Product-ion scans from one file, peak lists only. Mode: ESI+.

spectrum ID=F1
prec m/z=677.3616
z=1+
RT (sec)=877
Product m/z  Abund
106.0819  9
186.0858  7
545.2899  10
609.3386  20
609.3541  8
610.3376  11
675.3403  9
675.4142  9
675.4595  10
677.3705  100

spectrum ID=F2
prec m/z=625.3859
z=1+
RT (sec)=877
Product m/z  Abund
226.9537  54
229.1444  67
481.2161  62
540.3416  49
542.0878  80
623.2849  52
623.3283  100
623.3796  64
623.3914  84
623.4111  50

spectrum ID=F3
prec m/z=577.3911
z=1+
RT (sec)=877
Product m/z  Abund
392.0391  5
442.1399  5
511.1686  5
559.3875  7
575.4151  6
575.4227  6
577.3879  15
577.3917  64
577.3955  100
577.3993  47

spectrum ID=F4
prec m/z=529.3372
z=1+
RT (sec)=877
Product m/z  Abund
101.0613  19
199.0974  7
238.0733  6
469.3411  6
495.9069  3
513.6046  1
527.3907  14
529.3304  52
529.3378  100

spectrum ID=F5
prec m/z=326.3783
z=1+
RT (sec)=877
Product m/z  Abund
326.0052  2
326.3734  19
326.3763  27
326.3791  100
326.3820  44

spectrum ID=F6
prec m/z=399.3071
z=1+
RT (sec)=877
Product m/z  Abund
95.0329  8
100.1135  8
107.0869  6
137.0835  7
271.1590  6
333.2177  7
399.3033  16
399.3065  23
399.3097  100
399.3128  59

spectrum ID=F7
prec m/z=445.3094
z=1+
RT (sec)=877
Product m/z  Abund
199.0038  8
249.1346  1
377.1734  6
386.0143  8
445.3123  100

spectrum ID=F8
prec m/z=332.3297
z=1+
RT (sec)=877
Product m/z  Abund
119.0848  2
119.0969  5
332.3299  43
332.3327  100

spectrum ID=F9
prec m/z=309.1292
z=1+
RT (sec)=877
Product m/z  Abund
308.1943  1
309.0132  2
309.1272  13
309.1327  100
309.1355  39
309.1383  50
309.1688  3

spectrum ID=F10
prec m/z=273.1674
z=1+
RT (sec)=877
Product m/z  Abund
272.1539  6
272.1565  10
273.1664  36
273.1690  69
273.1716  100

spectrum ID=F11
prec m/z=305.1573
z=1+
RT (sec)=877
Product m/z  Abund
163.0519  4
267.0244  3
305.1558  41
305.1585  100
305.1613  54

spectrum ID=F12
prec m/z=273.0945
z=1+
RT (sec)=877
Product m/z  Abund
201.9461  15
271.1173  15
273.0985  100

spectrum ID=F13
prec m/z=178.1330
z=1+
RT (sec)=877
Product m/z  Abund
104.0507  7
106.0624  6
108.0851  9
119.0658  6
133.0760  7
133.0797  7
134.0970  6
148.0883  7
178.1340  45
178.1361  100

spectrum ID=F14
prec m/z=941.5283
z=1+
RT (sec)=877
Product m/z  Abund
98.9201  16
152.1074  25
388.9445  13
430.9145  22
509.0164  12
518.0262  8
805.3966  11
938.5820  11
939.4585  10
941.5278  100

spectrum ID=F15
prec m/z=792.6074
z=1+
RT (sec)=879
Product m/z  Abund
128.1458  20
130.1608  100
131.1272  5
131.1652  11
132.1388  5
792.5991  7
792.6080  7

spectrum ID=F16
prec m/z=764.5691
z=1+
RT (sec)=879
Product m/z  Abund
101.0692  14
101.0708  25
102.0918  26
102.0934  13
102.1269  18
102.1285  100
102.1301  62
102.1317  17
158.9654  13
158.9674  14

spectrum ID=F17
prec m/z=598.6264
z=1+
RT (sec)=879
Product m/z  Abund
268.3093  6
506.5665  8
506.5701  5
598.6275  100
598.6314  44

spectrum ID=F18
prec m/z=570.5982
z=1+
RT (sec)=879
Product m/z  Abund
318.3329  12
568.6535  6
570.5921  24
570.5959  38
570.5997  23
570.6034  100

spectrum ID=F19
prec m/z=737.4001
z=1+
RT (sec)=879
Product m/z  Abund
98.0357  12
105.0687  11
112.0524  12
149.1015  12
199.1354  12
251.1490  14
737.3964  20
737.4008  100
737.4050  63
737.4093  50

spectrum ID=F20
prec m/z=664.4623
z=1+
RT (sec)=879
Product m/z  Abund
121.0658  27
133.0870  24
135.0833  37
148.0863  24
217.1838  35
647.4464  25
662.4988  28
664.4608  67
664.4648  100
664.4689  76

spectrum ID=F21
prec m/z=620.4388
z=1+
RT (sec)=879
Product m/z  Abund
147.0842  22
149.0185  31
165.0923  20
604.4062  23
618.4182  41
620.4318  100
620.4357  39
620.4397  80
620.4436  54
620.4476  71

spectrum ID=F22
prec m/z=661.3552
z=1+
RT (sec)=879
Product m/z  Abund
369.1603  11
411.9156  11
469.1905  12
517.3251  17
524.2093  18
595.2839  11
661.3483  14
661.3523  13
661.3564  51
661.3604  100

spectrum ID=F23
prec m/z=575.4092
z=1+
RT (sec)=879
Product m/z  Abund
121.0675  68
149.0996  77
163.0782  41
167.1086  42
438.2542  72
559.3801  44
559.3875  90
573.4380  41
575.4113  100
575.4151  90

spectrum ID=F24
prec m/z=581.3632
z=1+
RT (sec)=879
Product m/z  Abund
98.0341  7
105.0687  6
111.0460  5
144.9931  3
440.0424  4
579.2767  5
579.3452  4
579.3946  14
579.4022  5
581.3704  100

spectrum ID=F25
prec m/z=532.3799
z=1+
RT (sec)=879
Product m/z  Abund
147.0842  37
147.0976  7
150.1356  39
403.2412  25
486.2104  27
515.3609  100
516.3658  27
530.3926  12

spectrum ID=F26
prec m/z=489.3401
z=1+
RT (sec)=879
Product m/z  Abund
233.1904  15
359.1938  8
449.3731  9
471.3254  8
472.3346  9
487.3680  17
487.4029  11
487.7065  4
489.3376  100
489.3446  95

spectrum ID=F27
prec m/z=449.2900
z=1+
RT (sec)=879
Product m/z  Abund
142.0587  5
146.9846  4
198.1643  5
291.1344  6
376.2962  4
417.1890  5
449.2860  28
449.2894  40
449.2928  100
449.2961  14

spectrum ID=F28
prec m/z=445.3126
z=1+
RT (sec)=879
Product m/z  Abund
95.0868  5
299.1566  2
299.1648  5
299.1675  5
300.1660  5
399.2528  4
399.2560  5
445.3123  26
445.3156  100
445.3189  31

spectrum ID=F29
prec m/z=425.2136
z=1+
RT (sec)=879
Product m/z  Abund
357.1511  34
367.3802  20
425.2125  23
425.2191  100

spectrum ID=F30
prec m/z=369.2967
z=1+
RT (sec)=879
Product m/z  Abund
227.1299  27
270.3217  19
323.2008  27
369.2970  100
369.3000  29

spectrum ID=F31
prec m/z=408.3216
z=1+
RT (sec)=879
Product m/z  Abund
109.0995  9
119.0848  10
134.0952  10
198.1509  11
211.1802  15
211.1825  13
337.1408  9
408.3185  43
408.3217  49
408.3249  100

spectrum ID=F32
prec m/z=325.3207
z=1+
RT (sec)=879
Product m/z  Abund
97.1022  27
254.2590  15
325.3236  100

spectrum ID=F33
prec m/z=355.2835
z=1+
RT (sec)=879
Product m/z  Abund
95.0868  12
249.2618  15
266.2889  11
315.1941  17
355.2811  41
355.2841  41
355.2870  100

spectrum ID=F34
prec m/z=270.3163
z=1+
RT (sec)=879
Product m/z  Abund
102.1285  1
186.2216  1
186.2238  2
186.2259  1
270.3165  49
270.3191  100

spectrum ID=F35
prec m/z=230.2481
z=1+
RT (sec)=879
Product m/z  Abund
230.2461  26
230.2485  52
230.2509  100
230.2533  41

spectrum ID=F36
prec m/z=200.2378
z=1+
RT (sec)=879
Product m/z  Abund
116.1439  4
116.1456  9
200.2385  78
200.2407  100

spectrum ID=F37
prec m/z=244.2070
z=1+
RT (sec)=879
Product m/z  Abund
158.1039  44
172.1136  76
172.1178  99
173.1185  64
198.2177  100
226.2519  87
244.2056  44
244.2105  97

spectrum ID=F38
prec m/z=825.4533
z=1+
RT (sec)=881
Product m/z  Abund
98.0341  10
149.0976  7
406.9530  8
605.3195  10
652.1432  4
823.3854  8
823.4489  7
825.4590  100

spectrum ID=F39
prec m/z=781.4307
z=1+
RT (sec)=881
Product m/z  Abund
126.0649  61
227.1299  35
288.1545  28
518.2420  25
621.2193  32
646.4575  13
779.4012  20
779.4806  16
781.4275  56
781.4363  100

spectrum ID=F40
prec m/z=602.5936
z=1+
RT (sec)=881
Product m/z  Abund
285.1927  20
321.3257  35
600.5933  20
602.5933  36
602.6010  100

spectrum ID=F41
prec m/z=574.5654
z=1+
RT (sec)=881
Product m/z  Abund
572.5416  8
574.5587  25
574.5663  100

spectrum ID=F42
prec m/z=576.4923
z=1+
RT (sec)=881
Product m/z  Abund
108.0440  17
252.2170  55
418.3647  100
456.3409  69
574.5397  34

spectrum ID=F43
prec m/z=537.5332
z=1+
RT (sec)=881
Product m/z  Abund
270.3139  3
281.2991  13
282.2487  7
282.2806  12
282.2992  7
299.3042  18
299.3097  25
300.3084  9
537.5315  100

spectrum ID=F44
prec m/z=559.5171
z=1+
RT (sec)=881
Product m/z  Abund
98.0873  1
102.1285  1
130.1590  1
321.2945  1
543.4979  1
559.5183  100
559.5221  65

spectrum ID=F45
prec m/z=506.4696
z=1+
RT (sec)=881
Product m/z  Abund
138.1327  5
238.1319  24
272.3260  10
371.1700  24
439.1544  19
506.4633  16
506.4669  42
506.4705  100
506.4740  31

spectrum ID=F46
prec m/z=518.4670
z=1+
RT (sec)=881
Product m/z  Abund
111.0926  9
198.1487  6
198.1554  13
211.1802  12
211.1848  7
275.1104  6
381.1860  6
488.9147  7
515.4506  8
518.4723  100

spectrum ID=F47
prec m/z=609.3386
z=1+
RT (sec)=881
Product m/z  Abund
609.3112  1
609.3424  100
609.3463  22
609.3698  1
609.3776  1

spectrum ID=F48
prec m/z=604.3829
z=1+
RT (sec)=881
Product m/z  Abund
121.0675  27
163.0761  44
177.1315  68
207.1032  23
263.1676  78
475.2343  46
531.3065  21
602.3993  21
604.3829  69
604.3907  100

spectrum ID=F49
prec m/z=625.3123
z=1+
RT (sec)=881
Product m/z  Abund
471.1676  3
499.1603  3
552.8548  4
607.3118  1
625.3104  33
625.3144  76
625.3184  100

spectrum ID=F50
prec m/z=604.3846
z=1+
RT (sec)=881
Product m/z  Abund
121.0658  50
163.0802  24
177.1231  18
177.1315  51
263.1650  63
475.2308  30
475.2411  23
601.3952  45
604.3790  79
604.3868  100

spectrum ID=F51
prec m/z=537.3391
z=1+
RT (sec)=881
Product m/z  Abund
215.0883  10
218.0790  6
415.0872  12
535.3757  11
537.3336  24
537.3409  61
537.3446  100

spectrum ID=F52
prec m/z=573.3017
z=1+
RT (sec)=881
Product m/z  Abund
102.0630  14
119.0072  11
153.0913  11
184.9837  8
439.1412  11
504.2466  9
573.2980  43
573.3018  69
573.3056  100
573.3094  26

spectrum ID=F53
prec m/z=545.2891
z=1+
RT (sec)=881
Product m/z  Abund
111.0426  32
127.0409  29
249.1870  35
291.1830  34
303.1549  26
545.2825  34
545.2861  41
545.2899  35
545.2935  100
545.2972  28

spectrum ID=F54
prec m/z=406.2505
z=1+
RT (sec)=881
Product m/z  Abund
103.0552  7
118.0678  4
119.0865  10
119.0900  9
120.0906  4
134.0970  4
196.1163  16
390.2233  5
391.2229  4
406.2551  100

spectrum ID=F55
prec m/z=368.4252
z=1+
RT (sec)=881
Product m/z  Abund
289.1372  4
368.4229  13
368.4259  99
368.4290  100

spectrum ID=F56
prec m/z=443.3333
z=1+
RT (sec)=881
Product m/z  Abund
200.2385  6
223.1464  7
299.1648  12
299.1675  6
399.2528  9
399.2560  13
399.2591  12
443.3303  19
443.3336  31
443.3369  100

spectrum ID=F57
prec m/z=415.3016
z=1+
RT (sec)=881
Product m/z  Abund
375.1506  8
415.3029  47
415.3062  100

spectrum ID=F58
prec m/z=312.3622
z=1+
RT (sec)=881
Product m/z  Abund
312.3641  64
312.3669  100
312.3697  24

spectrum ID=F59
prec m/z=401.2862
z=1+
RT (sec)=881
Product m/z  Abund
254.1179  4
300.1660  3
301.1717  6
333.9595  4
361.1612  3
401.2857  48
401.2889  100
401.2920  77

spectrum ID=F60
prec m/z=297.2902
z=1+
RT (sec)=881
Product m/z  Abund
97.1006  100
102.1317  57
111.1159  9
186.2216  75
187.2279  67
254.2842  52
297.2900  75
297.2927  49

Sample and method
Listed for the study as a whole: Penicillium atramentosum, Vibrio cholerae O1 biovar El Tor
MS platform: timsTOF fleX
Preparation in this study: LC-TIMS-MS/MS and MALDI-TIMS-qTOF imaging on a timsTOF fleX; samples at 1 mg/mL in methanol.
Sample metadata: method: timsTOF fleX
Study: TIMSCONVERT Raw Data LC-TIMS-MS/MS MALDI-TIMS-qTOF-DD MAALDI-TIMS-qTOF-IMS
